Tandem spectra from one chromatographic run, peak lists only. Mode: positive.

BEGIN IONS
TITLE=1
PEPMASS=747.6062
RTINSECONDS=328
747.5991 100
689.5580 78
184.0729 41
END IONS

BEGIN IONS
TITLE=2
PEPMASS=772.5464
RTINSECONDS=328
772.5427 100
184.0722 11
712.5416 11
737.5252 2
741.5300 1
653.4713 1
714.5535 1
752.5251 1
711.5336 1
749.5496 1
END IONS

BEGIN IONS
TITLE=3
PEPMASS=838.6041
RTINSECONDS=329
780.5510 100
838.6061 25
184.0727 11
753.5193 6
END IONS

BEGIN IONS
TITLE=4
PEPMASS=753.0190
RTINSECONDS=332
693.4420 100
569.4514 85
694.4484 53
570.4541 36
753.0199 30
547.4698 25
146.9808 16
548.4731 10
184.0718 6
465.2391 5
751.1050 3
END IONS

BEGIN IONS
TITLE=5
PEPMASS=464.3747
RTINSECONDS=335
464.3763 100
74.0988 71
447.3461 70
429.3708 33
149.0220 21
289.1754 15
405.3597 10
447.3940 7
141.1653 5
363.1958 5
431.0916 4
171.1475 3
165.0903 3
85.1032 3
END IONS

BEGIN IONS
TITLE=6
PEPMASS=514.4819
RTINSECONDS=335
514.4841 100
88.1133 71
497.4017 8
119.0863 7
479.4745 5
461.4380 5
413.2592 5
497.4363 4
415.2169 4
100.1134 4
88.0763 3
END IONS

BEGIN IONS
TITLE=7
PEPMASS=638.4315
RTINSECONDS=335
638.4316 100
621.3073 26
88.1133 26
509.1850 6
565.2461 4
335.1793 1
453.1176 1
END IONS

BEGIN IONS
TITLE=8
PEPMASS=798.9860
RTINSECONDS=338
756.5569 100
184.0705 81
756.5338 35
778.5351 31
573.4836 22
391.2769 21
739.4678 20
778.5123 15
757.5447 15
769.5195 10
613.5218 9
780.6335 5
END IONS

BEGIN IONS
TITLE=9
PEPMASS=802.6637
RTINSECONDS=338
219.1736 100
220.1764 67
785.5253 45
729.4644 11
203.1426 6
743.4610 4
619.4668 4
799.9875 3
END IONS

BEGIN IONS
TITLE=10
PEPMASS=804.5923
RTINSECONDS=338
220.1779 100
219.1747 92
184.0737 49
221.1810 46
787.5330 40
222.1829 8
731.4736 5
621.4821 4
745.4674 4
801.9907 4
END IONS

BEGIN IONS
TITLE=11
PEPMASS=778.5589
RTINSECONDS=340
719.4604 100
595.4682 74
573.4857 18
146.9811 9
776.0488 4
END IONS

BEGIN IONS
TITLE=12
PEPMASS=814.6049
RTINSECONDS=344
756.5505 100
814.6014 23
184.0724 12
END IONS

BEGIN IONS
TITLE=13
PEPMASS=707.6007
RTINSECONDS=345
184.0730 100
186.0776 65
185.0758 59
187.0807 17
689.5723 7
188.0817 4
705.3292 3
END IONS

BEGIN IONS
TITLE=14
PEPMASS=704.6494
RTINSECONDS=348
184.0732 100
185.0755 45
686.5666 20
125.0005 10
702.3315 8
86.0980 4
184.9621 4
END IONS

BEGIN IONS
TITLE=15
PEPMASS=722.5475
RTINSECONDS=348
722.5459 100
520.5093 6
502.4990 6
693.0101 6
682.4448 2
184.0728 2
462.7970 2
280.2646 1
693.5121 1
346.0112 1
END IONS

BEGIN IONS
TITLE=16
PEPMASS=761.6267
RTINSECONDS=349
703.5730 100
184.0725 30
END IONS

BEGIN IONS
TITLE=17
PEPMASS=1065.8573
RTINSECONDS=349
703.5728 100
725.5544 58
184.0733 16
782.5763 11
704.5842 10
784.5756 8
782.5472 6
666.4647 4
783.5610 4
666.4955 4
784.5503 3
END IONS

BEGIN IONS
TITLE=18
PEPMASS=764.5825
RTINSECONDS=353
706.5362 100
184.0732 23
623.5038 14
END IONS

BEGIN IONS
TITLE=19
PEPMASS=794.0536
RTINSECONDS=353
782.5670 100
184.0727 88
783.5710 82
794.0530 39
745.4699 14
502.3285 10
621.4903 9
706.5461 7
746.4703 7
622.5013 4
622.4825 4
783.6196 4
756.5584 3
146.9825 3
END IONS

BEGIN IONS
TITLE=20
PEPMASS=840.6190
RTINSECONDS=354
782.5668 100
840.6172 20
184.0730 11
END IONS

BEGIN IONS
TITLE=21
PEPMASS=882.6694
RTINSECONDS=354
605.5408 100
604.5380 38
865.5696 26
603.5308 24
782.5693 16
184.0723 6
783.5752 6
END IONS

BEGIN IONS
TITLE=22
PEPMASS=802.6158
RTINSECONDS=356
744.5520 100
219.1736 62
184.0730 42
220.1776 25
743.4592 23
619.4693 21
785.5284 14
603.5370 5
END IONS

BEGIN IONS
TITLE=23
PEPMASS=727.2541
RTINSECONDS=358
668.4949 100
544.5038 47
184.0743 7
667.4793 6
703.5736 4
586.5016 4
725.2350 3
END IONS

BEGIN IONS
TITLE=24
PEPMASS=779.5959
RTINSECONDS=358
779.5876 100
184.0727 18
754.5286 12
720.4622 7
596.4745 6
745.4766 2
695.4606 2
751.5722 1
755.5399 1
752.5709 1
595.4692 1
753.5691 1
146.9812 1
549.4865 1
END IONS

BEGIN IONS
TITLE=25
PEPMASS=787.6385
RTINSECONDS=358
729.5900 100
184.0730 31
727.5731 5
646.4894 4
END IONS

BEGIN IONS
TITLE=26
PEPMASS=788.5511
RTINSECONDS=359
788.5609 100
603.5337 31
730.5898 20
184.0735 9
729.4900 4
647.5064 3
599.4980 2
605.5079 2
729.5809 1
728.5760 1
550.3276 1
END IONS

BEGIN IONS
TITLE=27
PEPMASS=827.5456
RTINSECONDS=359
184.0734 100
644.5381 25
768.5341 23
219.1771 21
245.1901 20
599.4919 12
740.4959 10
708.4628 9
628.5342 9
740.5241 8
740.5522 6
810.5232 5
644.5639 5
611.5172 5
END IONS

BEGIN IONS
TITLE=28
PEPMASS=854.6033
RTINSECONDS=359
671.4972 100
795.4930 96
837.5796 17
796.5768 13
819.5798 9
184.0732 8
771.5641 6
649.5110 5
539.3351 4
851.8497 4
END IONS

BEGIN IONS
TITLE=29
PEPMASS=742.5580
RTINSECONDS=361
742.5638 100
601.5085 32
184.0733 15
600.5071 4
599.5020 2
733.5568 2
734.5569 2
724.5710 1
732.5457 1
END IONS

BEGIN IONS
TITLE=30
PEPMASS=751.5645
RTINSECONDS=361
751.5670 100
692.4945 19
568.5031 12
566.5201 2
749.1813 1
732.5509 1
549.4911 1
478.3296 1
476.3053 1
END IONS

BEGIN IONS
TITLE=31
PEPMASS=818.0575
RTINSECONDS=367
759.5687 100
184.0724 39
760.5750 20
784.5770 9
782.5677 9
758.5699 8
818.0495 7
785.5840 6
783.5806 5
185.0762 5
805.5530 4
804.5745 4
806.5793 4
801.5482 4
END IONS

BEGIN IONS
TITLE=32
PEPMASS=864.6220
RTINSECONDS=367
806.5661 100
864.6254 38
540.5352 13
184.0730 11
522.5272 10
782.5632 9
526.3278 8
679.5710 7
804.5179 5
846.6411 4
END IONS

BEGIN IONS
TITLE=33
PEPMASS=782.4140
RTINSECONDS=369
184.0729 100
780.0723 16
125.0004 10
496.3390 7
184.9617 6
86.0982 5
185.1679 3
END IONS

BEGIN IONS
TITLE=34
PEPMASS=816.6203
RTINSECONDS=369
758.5666 100
184.0733 14
END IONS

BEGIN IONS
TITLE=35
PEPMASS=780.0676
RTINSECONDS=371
759.5701 100
758.5692 57
184.0731 47
760.5758 43
721.4785 37
597.4835 34
575.5037 8
185.0767 5
146.9816 3
END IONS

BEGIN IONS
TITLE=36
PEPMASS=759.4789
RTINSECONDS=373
184.0722 100
185.0745 36
757.1487 16
124.9999 10
184.9606 6
86.0979 4
497.3420 4
184.8560 3
496.3389 3
END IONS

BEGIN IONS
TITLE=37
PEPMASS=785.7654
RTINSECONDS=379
184.0730 100
185.0752 38
783.0818 19
125.0003 10
184.9619 5
86.0981 5
523.3580 4
184.8563 4
END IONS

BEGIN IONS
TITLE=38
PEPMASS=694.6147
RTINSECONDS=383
579.5331 100
694.6161 21
END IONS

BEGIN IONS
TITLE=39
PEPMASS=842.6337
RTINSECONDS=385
784.5814 100
842.6343 22
184.0731 11
END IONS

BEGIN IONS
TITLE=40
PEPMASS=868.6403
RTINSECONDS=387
810.5967 100
868.6451 32
184.0733 11
785.5901 7
767.5767 5
END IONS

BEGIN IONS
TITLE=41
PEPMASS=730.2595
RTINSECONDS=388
184.0736 100
589.5256 9
589.5016 3
END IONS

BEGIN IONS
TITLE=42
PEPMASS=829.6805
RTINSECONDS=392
829.6733 100
742.5726 86
184.0727 28
771.5970 13
812.5507 4
219.1738 4
770.5972 3
601.5181 3
END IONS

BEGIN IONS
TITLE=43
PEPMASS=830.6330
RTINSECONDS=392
772.5827 100
184.0730 16
743.5746 13
771.4890 4
END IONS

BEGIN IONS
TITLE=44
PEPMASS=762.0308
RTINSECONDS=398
184.0728 100
185.0756 26
124.9999 6
END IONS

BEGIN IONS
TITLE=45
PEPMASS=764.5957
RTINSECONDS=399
764.5921 100
579.5317 15
184.0728 11
186.0774 6
185.0759 6
187.0799 1
762.1536 1
END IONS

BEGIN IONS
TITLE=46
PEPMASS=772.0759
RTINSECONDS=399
184.0731 100
761.5856 51
760.5833 50
772.0731 16
185.0753 14
723.4911 8
724.4952 7
599.5025 5
600.5048 4
124.9988 3
END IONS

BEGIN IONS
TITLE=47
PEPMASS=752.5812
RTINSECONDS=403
611.5360 100
362.2771 39
363.2809 28
391.2806 27
361.2742 22
390.2750 18
392.2822 16
388.2912 6
734.5399 5
389.2956 4
610.5278 4
486.2899 4
485.2872 4
609.5215 3
END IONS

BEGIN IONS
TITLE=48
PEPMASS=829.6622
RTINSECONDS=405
184.0730 100
506.3588 54
526.3249 30
771.6212 28
687.4327 26
627.5231 21
771.5850 19
810.6183 19
185.0766 13
826.9918 12
789.4835 12
687.9318 10
812.6262 9
811.5790 9
END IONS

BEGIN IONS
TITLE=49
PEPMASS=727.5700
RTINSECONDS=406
338.2767 100
337.2733 98
586.5255 77
390.2753 56
391.2789 51
461.2832 8
709.5334 7
460.2805 5
585.5264 4
340.2926 4
306.2848 3
292.3010 3
END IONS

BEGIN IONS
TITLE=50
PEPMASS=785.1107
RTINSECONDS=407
184.0734 100
185.0757 11
761.5831 4
783.5657 4
766.6436 4
END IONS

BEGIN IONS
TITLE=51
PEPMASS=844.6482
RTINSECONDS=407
786.5993 100
844.6448 29
184.0733 12
END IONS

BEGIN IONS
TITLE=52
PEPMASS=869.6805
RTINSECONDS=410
786.5975 100
811.6068 12
184.0726 11
END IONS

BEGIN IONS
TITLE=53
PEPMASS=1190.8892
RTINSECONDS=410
808.5797 100
786.5958 87
1190.8743 65
809.5817 54
787.5953 43
184.0717 8
749.5025 6
810.5922 5
750.5085 4
625.5101 3
END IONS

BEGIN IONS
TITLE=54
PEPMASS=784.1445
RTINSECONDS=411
184.0726 100
185.0763 8
END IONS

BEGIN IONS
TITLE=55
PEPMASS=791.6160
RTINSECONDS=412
791.6111 100
606.5541 15
184.0728 8
774.5970 5
186.0778 5
786.5981 4
185.0766 3
605.5491 2
187.0797 1
650.5195 1
787.6072 1
625.5189 1
737.5042 1
775.6068 1
END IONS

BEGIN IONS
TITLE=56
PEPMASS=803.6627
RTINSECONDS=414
803.6561 100
745.5902 55
184.0729 23
744.5867 5
743.5718 2
413.2672 2
END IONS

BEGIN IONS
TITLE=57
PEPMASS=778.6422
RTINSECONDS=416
720.5862 100
637.5515 73
184.0737 23
389.2965 6
388.2914 5
627.5322 5
186.0771 5
END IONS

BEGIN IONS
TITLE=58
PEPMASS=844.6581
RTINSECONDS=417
786.5981 100
184.0733 12
END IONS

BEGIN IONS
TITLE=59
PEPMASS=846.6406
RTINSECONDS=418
846.6317 100
788.6017 14
184.0729 13
787.6032 2
745.5784 1
746.6053 1
759.5732 1
663.5285 1
END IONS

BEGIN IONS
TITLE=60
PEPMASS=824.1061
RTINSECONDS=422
184.0729 100
813.6198 57
812.6135 55
824.1013 35
185.0767 13
775.5235 9
651.5265 7
814.6141 4
776.5452 4
776.5189 4
124.9996 3
END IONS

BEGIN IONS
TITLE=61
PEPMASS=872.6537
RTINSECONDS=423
872.6507 100
814.6174 31
184.0732 13
813.6181 4
END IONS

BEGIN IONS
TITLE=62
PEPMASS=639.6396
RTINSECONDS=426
639.6336 100
88.1133 31
534.5228 20
552.5336 10
264.2649 5
622.4044 2
284.2646 2
622.3182 2
312.2976 1
283.2695 1
END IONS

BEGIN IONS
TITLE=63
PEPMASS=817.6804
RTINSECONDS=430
817.6757 100
184.0730 20
759.6348 13
465.3433 3
759.5703 2
799.6761 2
761.5916 2
799.6355 1
758.5252 1
789.6179 1
810.6004 1
185.0737 1
758.5992 1
END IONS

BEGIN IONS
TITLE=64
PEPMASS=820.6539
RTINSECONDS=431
762.5978 100
184.0737 59
761.5349 13
679.5587 4
580.5341 4
760.5272 3
END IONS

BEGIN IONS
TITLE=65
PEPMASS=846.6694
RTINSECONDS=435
788.6139 100
184.0732 13
END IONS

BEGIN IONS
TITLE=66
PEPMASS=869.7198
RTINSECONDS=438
811.6663 100
184.0725 18
813.6184 4
END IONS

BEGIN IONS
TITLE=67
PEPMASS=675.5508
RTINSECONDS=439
59.0623 100
184.0703 60
329.9381 8
616.1520 5
END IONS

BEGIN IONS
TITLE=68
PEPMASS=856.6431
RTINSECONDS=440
856.6411 100
798.6362 78
184.0735 13
END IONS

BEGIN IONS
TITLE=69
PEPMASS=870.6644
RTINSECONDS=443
812.6410 100
811.5601 19
184.0735 11
687.5685 5
814.6195 4
811.6640 3
END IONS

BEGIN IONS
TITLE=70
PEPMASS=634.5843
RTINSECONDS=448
313.2738 100
617.5120 43
599.5039 34
337.2740 18
361.2722 16
287.2372 11
339.2891 10
269.2263 6
239.1482 4
203.1787 4
335.2594 3
616.6098 3
END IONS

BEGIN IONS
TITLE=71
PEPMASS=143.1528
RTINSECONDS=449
143.1546 100
101.1087 40
59.0635 25
84.0829 14
102.0932 6
60.0468 2
END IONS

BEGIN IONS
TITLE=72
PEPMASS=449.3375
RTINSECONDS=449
449.3379 100
59.0634 74
419.3089 45
410.3049 8
350.3470 6
162.9441 5
262.2561 4
222.0181 4
419.8062 3
END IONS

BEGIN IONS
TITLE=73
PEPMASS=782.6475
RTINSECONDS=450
764.6348 100
602.5850 49
184.0728 41
262.2535 19
641.5786 13
723.4933 10
584.5743 10
620.5952 7
599.4988 5
END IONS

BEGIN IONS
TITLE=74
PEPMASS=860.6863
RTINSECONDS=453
802.6310 100
860.6965 33
773.6199 29
184.0718 15
801.5339 12
677.5451 10
198.1609 6
830.6328 5
772.6001 5
677.5770 3
END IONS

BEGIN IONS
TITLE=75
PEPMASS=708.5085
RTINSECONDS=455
708.5089 100
663.4511 61
607.3878 30
551.3278 18
495.2649 14
439.2002 2
667.2252 2
END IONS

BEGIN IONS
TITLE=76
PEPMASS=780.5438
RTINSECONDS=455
389.3045 100
392.2918 48
639.5695 33
512.3102 8
762.5743 4
307.3007 3
END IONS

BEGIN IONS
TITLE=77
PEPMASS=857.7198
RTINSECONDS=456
799.6615 100
857.7085 35
184.0734 18
813.6744 4
END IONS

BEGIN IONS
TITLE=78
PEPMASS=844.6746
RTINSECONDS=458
844.6771 100
786.6031 88
788.6161 31
184.0716 20
785.5409 14
786.6542 3
664.6161 3
635.3670 3
END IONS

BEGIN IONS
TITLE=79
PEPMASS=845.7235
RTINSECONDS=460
787.6663 100
845.7164 22
184.0728 16
END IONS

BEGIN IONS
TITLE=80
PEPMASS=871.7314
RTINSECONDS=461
813.6825 100
871.7358 19
184.0734 15
END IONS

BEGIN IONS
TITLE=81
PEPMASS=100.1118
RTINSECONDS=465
55.0578 100
100.1141 79
83.0878 79
58.0688 5
END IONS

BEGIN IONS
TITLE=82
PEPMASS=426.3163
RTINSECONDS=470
426.3188 100
417.3186 21
162.9461 14
222.0183 7
262.2523 6
100.1135 5
88.1117 2
86.0975 2
294.1992 2
264.2759 2
118.9176 1
409.2611 1
409.2868 1
339.2426 1
END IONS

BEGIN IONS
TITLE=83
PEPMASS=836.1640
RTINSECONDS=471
776.5912 100
652.5967 73
777.5941 35
653.6034 19
836.1581 15
END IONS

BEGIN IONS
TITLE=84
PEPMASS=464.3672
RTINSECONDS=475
74.0973 100
464.3704 68
429.3925 35
447.1235 32
429.0840 23
447.3555 16
413.7990 15
343.0241 14
422.2366 8
447.0973 4
342.0179 3
END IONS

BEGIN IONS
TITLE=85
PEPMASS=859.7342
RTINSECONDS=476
801.6824 100
859.7311 24
184.0732 16
END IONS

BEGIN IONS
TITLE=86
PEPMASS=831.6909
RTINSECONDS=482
831.6881 100
184.0727 12
775.5392 3
669.6547 3
732.4858 1
824.6675 1
825.6811 1
185.0758 1
772.4781 1
823.6684 1
788.6003 1
827.6920 1
813.6725 1
744.5611 1
END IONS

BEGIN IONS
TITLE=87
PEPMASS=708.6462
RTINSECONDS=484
88.1136 100
603.5898 46
663.4520 30
621.5993 22
607.3840 12
495.2618 8
89.1168 7
591.5917 6
88.0768 5
690.6456 5
593.5621 5
667.2422 5
262.2533 5
690.5343 5
END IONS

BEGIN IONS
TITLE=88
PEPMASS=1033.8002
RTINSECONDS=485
643.5280 100
1033.8011 96
413.2666 27
643.5793 26
642.5770 19
957.7322 4
END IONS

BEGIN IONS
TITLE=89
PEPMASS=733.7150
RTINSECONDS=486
733.7134 100
88.1132 15
184.0734 8
646.6161 7
628.5825 5
592.5660 4
421.3315 3
313.2677 3
262.2547 3
342.3128 3
341.3043 3
616.5873 2
421.3113 2
250.2483 2
END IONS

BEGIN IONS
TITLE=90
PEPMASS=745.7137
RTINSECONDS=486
628.5988 100
745.7181 39
646.6105 29
262.2502 8
264.2672 7
610.5940 5
184.0739 5
END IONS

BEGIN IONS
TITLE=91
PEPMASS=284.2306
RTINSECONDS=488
88.1139 100
284.2324 61
225.1253 27
239.1441 23
155.0824 17
161.0960 12
239.1529 11
133.0839 10
242.1831 9
267.2356 9
84.0831 9
201.1606 9
267.1690 8
199.1872 7
END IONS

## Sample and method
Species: Homo sapiens
Material: plasma
Treatment: rest
Clinical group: scleroderma, low risk of PAH
Method: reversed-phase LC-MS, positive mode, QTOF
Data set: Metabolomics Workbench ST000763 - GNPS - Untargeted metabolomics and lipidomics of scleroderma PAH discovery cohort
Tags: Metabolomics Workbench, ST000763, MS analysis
